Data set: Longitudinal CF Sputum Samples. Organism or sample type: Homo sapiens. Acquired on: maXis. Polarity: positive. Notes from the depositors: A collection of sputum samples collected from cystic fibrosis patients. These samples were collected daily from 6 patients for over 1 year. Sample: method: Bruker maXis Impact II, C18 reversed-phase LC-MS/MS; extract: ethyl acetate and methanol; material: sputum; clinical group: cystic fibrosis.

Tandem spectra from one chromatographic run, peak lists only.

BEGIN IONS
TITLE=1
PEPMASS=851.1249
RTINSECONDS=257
181.0484 10
187.1466 100
188.1459 17
215.1399 92
216.1467 14
223.1098 10
330.1620 20
361.1630 11
432.2147 15
444.1950 10
490.2348 11
573.2609 19
702.3156 10
738.3611 10
802.3642 10
808.0129 21
811.7652 12
846.9167 10
848.4690 12
848.9395 19
849.4496 15
851.1243 78
END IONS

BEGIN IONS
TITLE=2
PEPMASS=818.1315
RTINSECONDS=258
120.0849 21
126.0636 12
187.1450 67
190.1577 13
215.1402 25
216.1410 12
236.1043 12
244.1718 13
277.1185 13
279.1313 19
417.2557 12
701.3577 13
702.3465 13
771.3818 13
785.1269 16
810.8716 20
813.8437 19
814.1329 12
815.3941 16
815.9086 14
816.4439 21
818.1332 100
END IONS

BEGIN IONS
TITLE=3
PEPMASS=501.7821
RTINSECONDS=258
86.1002 20
114.0953 14
146.1185 15
159.0931 100
159.1144 65
173.1334 19
187.1066 13
202.0783 18
203.1387 21
227.1761 31
272.1757 15
297.1563 52
301.1528 13
315.1650 21
328.1657 13
369.1953 14
373.1858 52
374.1860 20
382.2457 16
410.2386 22
468.2675 13
484.2239 14
END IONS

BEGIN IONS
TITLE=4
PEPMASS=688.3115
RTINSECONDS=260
104.0556 15
120.0847 8
130.0671 10
159.0923 100
187.1419 10
213.1549 8
240.0986 34
279.1395 9
290.1323 15
301.1524 44
302.1581 16
318.1828 35
319.1794 13
343.1367 11
371.1339 28
372.1409 7
450.2174 7
529.2253 14
557.2226 20
558.2152 15
662.2904 7
670.3163 7
END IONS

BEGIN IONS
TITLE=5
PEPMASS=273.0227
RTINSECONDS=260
136.9289 7
137.9601 8
142.0767 6
162.0609 7
166.0790 9
176.9127 6
193.0948 6
200.0632 14
202.0816 57
203.0857 35
204.0835 13
238.0522 100
239.0606 22
240.0526 21
END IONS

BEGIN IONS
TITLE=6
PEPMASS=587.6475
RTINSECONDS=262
86.0998 56
186.1308 47
197.1289 34
201.1227 47
229.1599 48
230.0730 33
329.1485 100
359.1329 33
388.6765 30
397.2078 73
414.2373 37
423.2027 30
442.2315 46
446.2664 30
500.2424 32
517.3058 39
522.3061 71
523.3116 49
548.9453 30
549.5193 28
552.2997 33
557.9437 31
END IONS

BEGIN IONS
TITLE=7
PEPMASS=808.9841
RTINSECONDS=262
136.0759 9
258.1443 11
316.2168 12
342.2072 9
356.2281 10
583.3870 11
584.3254 12
588.2293 8
599.3621 10
619.1520 8
641.3759 9
651.8610 8
660.6781 8
707.9188 22
708.4280 22
708.9159 12
712.4225 12
743.4340 18
743.9439 12
762.6694 9
805.8809 10
808.9879 100
END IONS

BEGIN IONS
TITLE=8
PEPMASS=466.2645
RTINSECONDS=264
86.1005 51
132.1059 35
155.1216 9
159.0927 100
159.1123 58
173.1313 14
187.0827 10
187.1091 22
188.0758 9
245.1850 12
258.1580 9
272.1726 65
287.1703 32
297.1572 20
300.1724 26
315.1666 24
357.2013 9
373.1856 37
374.1911 14
388.1798 9
415.1956 11
456.2210 10
END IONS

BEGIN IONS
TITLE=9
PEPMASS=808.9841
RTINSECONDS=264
182.0812 9
229.1564 11
342.1995 13
358.1587 10
532.2848 8
585.7003 9
649.3021 9
651.8657 9
651.9219 9
657.2437 9
687.3885 11
708.4113 11
712.4315 12
721.4213 14
729.8939 11
738.4442 9
739.0076 9
763.1460 9
776.3381 8
796.4299 9
799.9681 9
808.9812 100
END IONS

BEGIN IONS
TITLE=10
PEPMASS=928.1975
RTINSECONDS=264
279.1325 11
458.2456 10
486.2636 39
487.2741 11
543.2985 13
557.3082 11
559.3384 26
560.3560 9
632.3417 8
633.3508 16
645.8599 9
651.3319 8
687.3459 31
688.3497 18
745.4313 21
782.4175 82
783.4244 26
800.4283 100
801.4393 19
892.4642 10
913.5181 16
928.1896 24
END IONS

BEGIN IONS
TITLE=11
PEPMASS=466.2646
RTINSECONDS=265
86.0992 42
132.1034 28
133.1054 14
158.0895 14
159.0928 100
159.1162 48
187.0835 13
187.1106 21
195.0869 13
202.0841 18
228.1366 13
240.1328 26
272.1752 34
273.1758 13
287.1767 34
297.1601 25
300.1682 23
306.1593 18
315.1755 17
373.1850 49
374.1870 16
410.2346 14
END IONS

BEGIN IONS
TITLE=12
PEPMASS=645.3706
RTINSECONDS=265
116.0417 6
118.0857 7
186.1630 6
207.1214 8
229.1543 30
277.1454 7
342.2343 6
369.3026 6
397.1331 8
438.5175 7
462.2420 6
494.2422 7
509.0918 6
517.8067 8
523.6640 7
531.2894 15
543.6856 6
565.9779 8
573.5049 6
635.7979 6
641.6630 6
645.3708 100
END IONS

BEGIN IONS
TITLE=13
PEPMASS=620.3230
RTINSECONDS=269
101.0804 22
120.0821 45
159.0923 21
166.0885 23
207.1135 100
214.1221 27
235.1079 84
236.1113 44
263.0999 20
302.1490 86
309.1666 21
334.1748 25
344.1498 23
417.2425 19
493.7286 22
503.7682 63
535.7899 27
564.3058 46
565.3288 27
570.3196 22
617.6456 30
620.3192 35
END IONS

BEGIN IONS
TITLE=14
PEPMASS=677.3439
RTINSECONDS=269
120.0815 71
159.0957 22
174.0875 32
187.1402 18
202.0854 100
207.1125 16
219.1492 19
332.1354 22
349.1490 68
350.1477 37
417.2513 19
448.2145 32
449.2162 21
564.3102 49
565.3148 22
576.7930 13
591.2037 14
620.3128 16
620.8077 14
668.8348 26
675.5142 13
677.3513 55
END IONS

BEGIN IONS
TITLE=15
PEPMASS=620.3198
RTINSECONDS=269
187.1513 20
205.0812 27
207.1126 77
208.1193 29
229.1558 26
230.1124 23
235.1071 100
263.1203 24
269.2863 22
302.1528 37
314.2029 27
334.1790 33
376.7353 22
403.2026 28
425.6743 20
443.8852 21
497.5415 21
505.2671 25
564.3129 38
565.9127 25
588.3127 21
620.3136 73
END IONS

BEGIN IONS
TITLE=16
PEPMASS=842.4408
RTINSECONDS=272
86.1136 12
120.0986 15
153.0761 11
276.1407 13
279.1752 14
389.4614 12
390.2281 11
539.2777 13
669.8307 11
673.0165 12
680.3486 11
694.8381 12
729.4048 12
748.9289 11
759.8978 13
760.4004 11
760.8995 21
773.0448 11
779.8047 11
792.3987 11
839.4479 11
842.4368 100
END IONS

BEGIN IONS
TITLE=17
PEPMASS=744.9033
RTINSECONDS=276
136.0826 12
229.1225 11
245.1912 11
246.0912 21
263.1369 18
288.2031 13
316.0878 16
328.2187 12
333.1286 34
337.1013 13
565.3185 15
605.7350 11
615.6580 12
653.3209 16
669.0938 11
734.3515 20
742.3652 11
742.5531 22
742.7765 15
742.8600 92
742.9626 29
743.3613 100
END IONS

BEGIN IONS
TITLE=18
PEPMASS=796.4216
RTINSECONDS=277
197.1366 10
279.1701 13
318.1908 11
346.1152 23
459.2044 24
544.2990 10
568.3194 10
592.3124 11
607.5765 13
649.8212 10
655.3340 11
657.3362 24
664.3754 19
665.3715 12
700.3516 11
713.7374 11
714.3777 19
714.4410 11
787.9126 12
789.4166 11
794.4166 12
796.4102 100
END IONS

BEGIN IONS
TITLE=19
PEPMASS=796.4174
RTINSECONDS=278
101.0737 11
215.1356 9
217.0818 19
328.1122 9
346.1252 24
356.2267 12
431.2094 9
435.2654 15
441.1973 10
459.2075 47
460.2128 12
563.3338 15
572.2872 29
573.3002 10
657.3353 11
657.8244 11
658.3430 9
665.3705 16
713.8804 26
714.3816 15
714.8760 10
796.4164 100
END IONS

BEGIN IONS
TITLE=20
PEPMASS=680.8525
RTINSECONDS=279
86.1053 11
166.0868 41
201.0885 32
226.1234 22
265.1335 11
279.1692 28
339.1971 26
429.7278 13
436.7283 17
454.2294 12
488.2627 16
504.2829 100
505.2883 19
517.2275 14
546.5213 11
548.9080 12
567.3246 15
599.0337 11
623.7162 11
629.3080 26
630.3305 11
645.0909 11
END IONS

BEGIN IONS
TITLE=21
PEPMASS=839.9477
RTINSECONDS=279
200.1406 51
212.1130 39
235.1209 43
276.1202 64
351.1482 40
440.2028 51
536.2721 43
538.6036 39
539.2827 100
547.7919 41
581.1390 41
612.3278 45
616.3654 60
672.6108 41
704.8584 57
732.3601 57
784.8743 48
797.3928 100
797.8829 48
824.1441 54
835.6970 68
839.9465 70
END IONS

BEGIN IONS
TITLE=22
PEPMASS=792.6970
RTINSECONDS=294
231.1022 9
265.1536 9
275.0468 10
427.9205 9
537.5480 9
560.3005 23
560.8002 10
561.3226 10
588.2966 9
602.9971 9
604.0187 9
605.5456 100
606.5483 31
624.3318 10
640.7024 18
652.7386 11
684.0534 9
698.4081 12
747.3770 9
775.2211 9
787.0300 10
790.1029 11
END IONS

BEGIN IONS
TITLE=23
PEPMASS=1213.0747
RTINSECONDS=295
274.0928 14
275.0369 100
276.0421 32
277.0330 33
278.0395 10
279.0369 11
292.0722 7
294.0601 5
366.1326 5
366.3143 5
485.9016 5
856.8408 5
861.5427 6
922.0029 20
952.1378 5
953.8287 7
986.6879 6
1051.2612 7
1056.8209 5
1115.0707 8
1170.3179 7
1210.2648 5
END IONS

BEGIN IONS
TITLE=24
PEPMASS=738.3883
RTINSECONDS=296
129.1027 13
229.1543 37
235.1018 16
262.1523 13
275.0516 17
300.1881 12
316.1557 13
416.2199 14
554.9537 16
559.0377 15
632.9604 14
635.3621 13
640.5231 18
667.6884 16
680.9570 16
687.3356 14
692.4020 16
701.8748 16
712.0071 14
723.9152 13
736.6311 15
738.3875 100
END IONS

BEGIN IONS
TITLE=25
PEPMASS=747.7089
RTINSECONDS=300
104.0547 12
202.0812 12
229.0658 15
246.0934 28
247.0872 10
333.1229 17
435.1752 18
462.1787 8
579.2513 15
605.5446 11
659.6741 11
660.3464 23
660.8580 18
661.2648 8
677.8091 8
703.3679 17
704.3574 12
717.4132 10
741.7160 24
742.0275 10
742.3679 9
747.7094 100
END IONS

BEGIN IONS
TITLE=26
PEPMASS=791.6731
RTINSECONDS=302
120.0841 11
245.1317 5
279.1740 6
597.6940 5
603.5309 6
604.5391 13
605.5521 100
606.5513 26
607.5549 10
647.6091 6
651.3054 5
674.3367 8
675.1106 8
679.0445 7
723.1486 6
723.3547 7
746.1782 5
755.6761 6
760.3931 6
762.1553 8
787.6541 10
790.1647 7
END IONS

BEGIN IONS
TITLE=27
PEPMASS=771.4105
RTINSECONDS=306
190.1207 7
216.0990 8
279.1042 8
316.1775 10
332.1495 7
464.8058 8
494.1097 8
550.3271 7
614.3106 7
619.8649 9
630.5455 8
631.5505 10
632.5591 8
664.0043 11
668.6923 11
683.3724 8
708.3947 9
735.6505 8
762.6454 8
763.0095 11
769.1705 8
771.4095 100
END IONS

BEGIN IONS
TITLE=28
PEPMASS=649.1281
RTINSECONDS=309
110.0756 4
120.0808 4
129.0726 11
129.1037 6
158.9768 13
159.0533 5
160.9753 8
212.1383 5
231.1023 7
234.1254 5
275.0384 100
275.1173 6
276.0381 7
277.0356 36
278.0342 4
306.0764 21
312.1559 7
361.2010 6
379.1951 4
510.2701 6
514.3026 5
574.5538 5
END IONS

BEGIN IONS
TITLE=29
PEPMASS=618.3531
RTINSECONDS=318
101.0639 39
113.0709 43
137.0883 43
159.0908 51
159.1233 48
161.1168 39
171.0777 100
187.0904 44
188.1084 89
214.1202 54
227.1755 37
233.1645 45
301.1394 42
337.0915 54
469.8307 44
488.7949 49
549.9471 43
550.2728 49
560.9085 38
572.8066 42
573.9642 56
587.3379 57
END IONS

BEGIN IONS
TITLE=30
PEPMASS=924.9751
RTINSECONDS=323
216.1059 4
253.1194 3
475.2106 4
515.2228 2
566.3199 2
777.3605 3
778.9268 3
816.4322 2
864.4867 3
868.4482 2
868.9574 3
869.4532 3
913.4811 3
913.9786 3
922.0070 100
923.0161 30
924.9807 7
END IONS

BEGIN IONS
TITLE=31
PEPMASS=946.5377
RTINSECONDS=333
161.0071 7
175.0313 7
215.1396 11
429.2611 8
430.2773 7
454.2315 7
624.9578 8
733.9235 8
798.3856 7
818.8773 8
819.5356 13
821.8033 12
839.9330 11
841.9172 7
857.4918 8
868.0262 7
873.8108 7
877.5402 8
880.7642 8
942.4793 8
943.9863 100
944.9969 23
END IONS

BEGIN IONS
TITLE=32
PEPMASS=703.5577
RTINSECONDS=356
97.1035 10
179.1074 8
181.0940 8
184.0735 100
217.1399 24
251.0887 9
284.1002 8
339.2879 30
340.2997 10
385.2270 8
388.8610 9
396.2287 8
407.0085 10
462.8730 8
474.2815 9
494.2849 9
499.8776 9
543.3242 10
564.5443 12
610.3242 8
635.9324 11
701.7772 8
END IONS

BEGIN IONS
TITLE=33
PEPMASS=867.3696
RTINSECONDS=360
123.1178 4
129.1040 3
167.0878 4
205.0866 3
223.1572 4
249.1615 4
274.1021 3
364.2613 4
399.2024 4
437.1921 13
453.1677 100
454.1704 21
455.1679 7
484.3189 5
570.3182 4
583.3552 4
603.5241 6
604.5425 5
605.5382 7
730.8822 4
796.5213 3
835.1685 4
END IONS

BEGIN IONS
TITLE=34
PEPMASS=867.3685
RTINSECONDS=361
215.1407 4
229.1288 4
300.0800 5
400.1847 4
437.1833 6
453.1642 100
454.1673 25
455.1627 12
456.1749 5
474.2567 4
543.2827 4
603.5295 12
604.5351 4
605.5428 10
606.5529 8
607.5483 4
607.6046 4
623.1083 4
676.9888 4
720.0786 5
825.4363 4
862.4688 4
END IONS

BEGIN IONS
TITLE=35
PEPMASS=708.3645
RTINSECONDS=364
140.0725 7
184.0738 50
202.9966 8
240.2258 8
268.2346 8
270.1399 9
275.0448 13
280.2586 11
324.0696 10
350.1309 8
389.1485 9
394.6561 9
427.7888 8
437.1918 100
438.2018 25
439.8455 8
466.1469 7
468.2513 8
521.1625 10
564.5460 8
587.9428 8
607.3066 10
END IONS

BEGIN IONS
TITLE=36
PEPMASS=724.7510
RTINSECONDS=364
86.1006 8
104.1196 7
119.0931 8
136.0767 15
187.1079 6
234.0840 6
310.2698 6
312.8410 6
339.2877 13
355.2239 6
384.2611 7
437.1938 100
438.1943 14
439.2110 7
453.1634 13
476.7790 9
597.1450 9
607.6163 6
636.0212 6
686.7256 7
708.0864 7
710.4014 7
END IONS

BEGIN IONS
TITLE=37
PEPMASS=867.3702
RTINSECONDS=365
453.1670 100
454.1699 26
455.1655 14
456.1682 4
603.5469 2
END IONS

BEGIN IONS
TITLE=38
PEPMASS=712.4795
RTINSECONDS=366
250.2523 6
280.2617 100
281.2672 14
282.2720 2
298.2757 14
299.2716 3
437.1926 17
END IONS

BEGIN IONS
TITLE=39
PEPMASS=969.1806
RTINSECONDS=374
120.0857 24
261.1667 11
267.0882 8
279.1745 100
280.1665 15
394.2147 11
547.2465 12
614.3120 9
660.3342 13
726.7117 10
745.9139 11
798.4412 9
838.4314 9
859.4297 9
873.9531 9
877.1132 20
925.1577 12
925.4768 12
926.1417 15
926.7444 9
967.5033 10
969.1917 9
END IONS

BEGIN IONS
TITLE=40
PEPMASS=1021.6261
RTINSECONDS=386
184.0745 62
229.1300 5
263.1390 5
361.2673 7
481.2475 5
482.2361 5
502.2917 6
507.2553 7
520.3358 100
521.3339 22
521.3751 6
522.3456 6
524.2809 8
525.2873 5
542.3188 9
544.3474 12
545.3398 13
546.2596 9
566.3204 9
611.2867 5
667.0707 5
695.1931 5
END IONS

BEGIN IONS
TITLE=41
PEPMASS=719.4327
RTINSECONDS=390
93.1052 11
120.0840 18
184.0731 100
200.1049 11
249.1654 10
261.9093 7
302.1454 8
304.2043 9
339.2658 30
340.2960 10
346.1985 8
356.2878 10
366.9451 9
419.3638 8
437.1929 9
459.2118 10
467.3183 16
574.3109 8
577.5124 11
616.8488 13
617.1238 8
656.2457 8
END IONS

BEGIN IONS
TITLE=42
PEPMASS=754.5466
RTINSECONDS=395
147.1171 5
184.0729 24
260.1953 10
268.2313 7
282.2797 4
307.3027 7
313.2734 17
314.2732 4
337.2706 5
339.2816 5
361.2721 22
362.2796 7
363.2863 6
373.2749 5
382.2674 30
383.2758 8
450.3290 5
467.3553 7
495.3607 16
496.3499 9
614.5564 6
754.5415 100
END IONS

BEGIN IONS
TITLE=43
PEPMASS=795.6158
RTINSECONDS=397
109.1037 6
184.0733 100
197.1300 7
265.2516 7
266.2606 5
341.2923 7
354.2885 5
372.2322 7
383.2087 7
459.2462 9
478.3223 8
496.3301 26
497.3428 14
518.3170 11
540.3531 6
605.5427 11
606.5511 27
607.5562 32
608.5435 11
655.5613 7
723.3472 7
756.4678 5
END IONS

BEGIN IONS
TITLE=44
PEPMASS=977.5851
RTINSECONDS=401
282.2786 5
313.2722 39
339.2867 22
340.2910 14
393.2349 6
436.2796 20
437.2744 8
454.2913 100
455.2956 33
456.3082 7
496.3312 3
503.3131 4
505.3596 4
524.3024 5
631.6281 4
632.6122 4
711.7529 4
880.5134 3
895.4518 4
897.2967 4
916.4258 4
964.4745 4
END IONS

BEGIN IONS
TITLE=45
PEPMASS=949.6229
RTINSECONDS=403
104.1098 2
121.1017 2
184.0742 9
184.1181 3
221.1148 2
265.1762 2
339.2912 3
387.2518 3
478.3341 3
496.3362 100
496.4354 2
497.3368 13
498.3408 4
518.3182 17
519.3187 3
520.2425 3
542.7733 2
542.8000 3
610.4606 2
680.1804 2
709.3959 3
END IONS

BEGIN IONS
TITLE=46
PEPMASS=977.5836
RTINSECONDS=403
104.1073 6
184.0745 4
243.0783 2
247.1051 2
264.2694 3
313.2730 5
419.2574 2
436.2863 4
450.2951 2
454.2954 9
455.2937 3
478.3302 3
496.3373 100
497.3414 28
498.3583 5
518.3253 10
519.3240 6
631.6186 4
END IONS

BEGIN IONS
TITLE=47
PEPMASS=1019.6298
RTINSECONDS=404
184.0753 5
339.2931 4
438.2371 2
478.3514 3
496.3380 100
497.3426 20
498.3364 5
518.3223 11
519.3273 6
522.3538 7
1017.6896 3
END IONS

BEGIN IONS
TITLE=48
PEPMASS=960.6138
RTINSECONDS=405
339.2885 100
340.2924 25
341.2939 4
462.2915 3
480.3064 24
481.3108 9
544.3350 5
545.3342 2
END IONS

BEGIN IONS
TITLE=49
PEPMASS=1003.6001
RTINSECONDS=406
184.0740 45
185.0750 3
339.2889 14
340.2921 3
480.3058 5
522.3538 100
523.3580 30
524.3588 7
544.3368 3
END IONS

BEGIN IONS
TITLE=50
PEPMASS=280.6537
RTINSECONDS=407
104.1101 45
112.9950 29
118.9228 16
125.0006 97
154.9523 18
162.9474 30
167.0226 19
179.0229 24
181.0275 45
182.9632 17
184.0745 97
185.0777 31
186.0729 27
190.9659 70
198.9675 32
216.9783 100
231.9683 15
234.9942 15
240.0976 98
242.1092 18
246.9843 15
258.0345 19
END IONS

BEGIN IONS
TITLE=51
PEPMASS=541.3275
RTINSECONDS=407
104.1099 13
146.9825 26
184.0728 5
240.0988 17
339.2874 49
340.2919 7
361.2652 6
372.1861 3
475.2071 3
485.2620 100
486.2628 9
504.2711 4
511.7916 4
541.3252 29
END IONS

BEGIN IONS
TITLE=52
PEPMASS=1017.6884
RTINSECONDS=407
104.1110 17
184.0729 58
258.1035 7
301.0947 8
302.1724 6
487.2709 8
496.3427 74
496.4415 8
497.3357 31
498.3364 7
522.3546 100
522.5386 7
523.3573 30
524.3482 9
525.3754 8
544.3314 61
545.3279 14
552.8097 7
695.9337 7
789.4998 7
802.0112 8
1017.6928 75
END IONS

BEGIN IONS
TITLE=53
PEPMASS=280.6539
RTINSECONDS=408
98.9898 13
104.1085 26
125.0009 25
136.9343 17
150.0145 7
154.9400 11
162.9589 7
166.0635 8
167.0292 8
172.9516 16
180.9564 7
181.0254 13
184.0733 100
190.9654 10
197.9872 8
198.9690 9
215.0084 7
216.9819 25
228.9753 18
240.1013 17
241.1102 9
259.0459 8
END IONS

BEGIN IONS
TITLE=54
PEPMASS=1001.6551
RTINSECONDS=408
86.1008 3
168.0656 5
184.0735 68
185.0760 8
209.0909 4
245.1509 3
339.2881 10
366.1387 4
419.2481 3
480.3087 5
518.3207 5
522.3511 100
523.3560 27
531.2132 3
544.3387 11
545.3331 9
710.4371 3
764.0817 3
793.6639 3
844.5762 3
869.7365 4
999.9052 3
END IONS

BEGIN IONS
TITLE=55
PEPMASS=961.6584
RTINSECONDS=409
104.1087 7
125.0104 4
184.0740 52
185.0757 5
308.2892 5
339.2852 24
340.2940 6
398.2708 4
440.3125 17
462.2937 10
480.3089 35
481.3130 23
482.3612 8
483.3628 3
484.2635 4
505.3535 5
522.3530 100
523.3553 28
524.3655 3
539.2492 4
544.3325 10
545.3370 9
END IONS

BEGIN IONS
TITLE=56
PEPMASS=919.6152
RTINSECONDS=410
184.0736 9
261.1777 6
339.2883 47
340.2922 10
373.7309 7
397.2668 15
422.2981 9
435.2329 6
440.3103 92
441.3223 12
462.2894 12
462.3787 6
480.3057 100
481.3064 12
482.3600 55
483.3535 15
544.3289 22
590.2665 6
657.5766 8
731.5823 7
771.9220 6
917.5575 6
END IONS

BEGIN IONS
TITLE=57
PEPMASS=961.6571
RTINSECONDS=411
104.1071 2
184.0740 6
339.2887 13
340.2866 3
438.2926 9
440.3097 2
462.2974 7
463.2992 2
480.3062 28
481.3136 9
482.3572 100
483.3627 25
484.3578 3
504.3372 3
522.3534 17
523.3594 4
524.3633 3
END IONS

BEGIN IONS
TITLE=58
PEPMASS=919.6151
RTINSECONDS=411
104.1107 7
216.0607 3
284.2965 2
308.2881 3
339.2901 26
340.2969 6
419.2541 3
438.2951 26
439.2962 5
440.3094 7
462.2965 6
463.2993 3
480.3069 41
481.3114 11
482.3604 100
483.3600 27
484.3651 4
504.3383 6
544.3313 2
END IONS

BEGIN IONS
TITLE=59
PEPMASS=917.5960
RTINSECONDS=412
104.1093 8
284.2930 3
339.2875 25
340.2946 4
419.2601 3
438.2946 29
439.2993 7
462.2916 8
463.2933 2
480.3066 43
481.3100 10
482.2609 6
482.3581 100
483.3615 19
504.3436 3
522.3548 2
544.3361 4
END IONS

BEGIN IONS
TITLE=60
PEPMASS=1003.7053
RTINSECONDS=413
104.1084 8
141.1363 3
184.0740 7
339.2837 3
438.3019 3
439.2912 3
464.3444 3
480.3414 6
481.3459 3
482.3562 95
483.3630 21
522.3520 100
523.3563 42
524.3597 10
536.3760 3
544.3361 8
568.2498 3
568.2772 3
585.4601 3
586.4760 2
1001.6899 3
1003.7065 37
END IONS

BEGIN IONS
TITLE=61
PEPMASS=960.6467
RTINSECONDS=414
104.1092 4
184.0719 6
339.2923 2
438.2926 9
439.2939 2
480.3461 12
481.3448 5
482.3588 6
483.3581 3
504.3396 5
505.3564 3
522.3527 100
523.3561 36
524.3559 7
544.3316 3
END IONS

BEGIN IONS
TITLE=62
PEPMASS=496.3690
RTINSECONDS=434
86.0979 10
95.0888 12
104.1100 20
125.0018 7
125.0137 7
166.0702 7
181.0268 19
183.0501 8
184.0741 69
185.0728 14
240.1098 14
257.2463 7
322.3088 15
323.3248 8
353.3038 100
354.3088 43
355.3237 9
393.2940 35
452.3592 19
453.3863 8
494.3562 13
496.3708 10
END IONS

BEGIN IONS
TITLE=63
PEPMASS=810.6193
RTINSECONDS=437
138.0547 3
146.9876 2
184.0737 100
185.0782 5
208.0005 25
209.0013 2
264.2704 5
337.2726 9
341.3016 4
361.2727 4
603.5274 2
605.5541 9
627.5302 20
628.5286 6
629.5443 3
630.6235 2
669.6196 3
END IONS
